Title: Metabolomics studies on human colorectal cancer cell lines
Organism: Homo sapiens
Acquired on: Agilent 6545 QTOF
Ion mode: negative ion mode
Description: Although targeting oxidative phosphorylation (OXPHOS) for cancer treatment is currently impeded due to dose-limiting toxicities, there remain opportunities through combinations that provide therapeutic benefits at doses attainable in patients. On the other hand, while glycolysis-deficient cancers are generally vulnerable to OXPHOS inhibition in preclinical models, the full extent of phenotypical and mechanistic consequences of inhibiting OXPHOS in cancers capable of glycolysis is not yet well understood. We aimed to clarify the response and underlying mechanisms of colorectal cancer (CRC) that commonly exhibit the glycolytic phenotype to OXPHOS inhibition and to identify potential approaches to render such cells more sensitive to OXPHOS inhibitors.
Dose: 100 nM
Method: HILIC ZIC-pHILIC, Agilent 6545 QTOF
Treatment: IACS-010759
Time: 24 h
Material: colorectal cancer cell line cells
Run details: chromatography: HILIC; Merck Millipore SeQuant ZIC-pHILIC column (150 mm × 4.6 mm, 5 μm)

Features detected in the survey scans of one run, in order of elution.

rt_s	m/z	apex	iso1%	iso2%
128	250.986	2.2e3	-	-
129	165.019	7.1e3	-	-
129	526.072	4.2e3	-	-
129	188.035	2.1e3	-	-
129	268.029	3.9e3	-	-
129	240.999	2.9e3	-	-
129	345.043	2.8e3	-	-
129	273.042	2.1e3	-	-
130	611.093	2.8e3	-	-
131	247.456	3.9e3	-	-
131	456.080	2.5e3	-	-
132	316.532	2.7e3	-	-
133	330.981	3.6e3	-	-
134	164.005	2.1e3	-	-
134	281.002	3.4e3	-	-
134	526.120	2.4e3	-	-
136	250.976	2.8e3	-	-
136	478.086	2.5e3	-	-
136	444.997	3.5e3	-	-
137	352.098	3.1e3	-	-
137	477.728	3.0e3	107	-
137	250.998	2.2e3	-	-
138	247.457	3.9e3	-	-
139	617.064	4.3e3	-	-
140	254.018	2.5e3	-	-
142	281.003	2.5e3	-	-
142	209.008	2.9e3	-	-
143	603.987	2.6e3	-	-
144	60.993	2.4e3	-	-
144	295.002	2.1e3	-	-
145	560.900	6.0e3	-	-
145	581.958	2.1e3	-	-
146	494.993	3.0e3	-	-
146	247.461	4.1e3	-	-
146	109.934	2.5e3	-	-
147	352.097	4.1e3	-	-
148	471.966	3.6e3	-	-
148	517.067	2.3e3	-	-
148	434.068	2.1e3	-	-
149	394.998	3.9e3	-	-
149	498.978	3.3e3	-	-
149	92.026	2.1e3	-	-
152	331.001	2.3e3	-	-
153	544.991	2.4e3	-	-
155	498.979	3.5e3	-	-
157	164.003	2.2e3	-	-
158	166.054	4.1e3	-	-
159	218.015	3.7e3	-	-
159	86.011	9.6e3	-	-
159	87.018	4.6e3	-	-
159	251.032	3.4e3	-	-
160	120.053	5.4e3	-	-
160	471.965	4.0e3	-	-
160	166.070	2.3e3	-	-
160	138.942	2.1e3	-	-
161	207.994	3.4e3	-	-
161	807.990	3.3e3	-	-
163	494.994	2.7e3	-	-
163	129.021	2.8e3	-	-
163	217.000	2.3e3	-	-
164	560.899	6.0e3	-	-
164	105.017	3.2e3	-	-
164	603.987	2.9e3	-	-
164	331.001	2.0e3	-	-
165	544.991	2.2e3	-	-
165	245.918	2.3e3	-	-
165	188.035	2.2e3	-	-
166	87.007	9.1e3	-	-
166	130.031	4.9e3	-	-
167	130.017	9.1e3	-	-
167	251.030	2.7e3	-	-
167	352.098	4.9e3	-	-
167	122.967	3.9e3	-	-
169	217.997	6.5e3	-	-
169	175.020	2.9e3	-	-
170	218.993	9.1e3	-	-
171	219.011	4.7e3	-	-
171	416.111	4.5e3	-	-
171	353.078	3.0e3	-	-
171	251.033	3.2e3	-	-
172	498.952	5.7e3	-	-
172	165.000	4.4e3	-	-
173	174.024	3.1e3	-	-
173	188.939	2.4e3	-	-
173	208.991	4.6e3	-	-
174	60.994	2.2e3	-	-
175	544.991	2.4e3	-	-
176	164.984	7.5e3	-	-
176	498.977	2.6e3	-	-
177	471.942	8.6e3	-	-
177	163.988	4.8e3	-	-
177	132.923	2.4e3	-	-
177	122.981	2.2e3	-	-
178	247.454	4.1e3	-	-
178	603.986	2.8e3	-	-
178	164.003	2.3e3	-	-
178	693.971	2.0e3	-	-
179	131.028	6.5e3	-	-
180	209.009	2.5e3	-	-
180	469.944	2.7e3	-	-
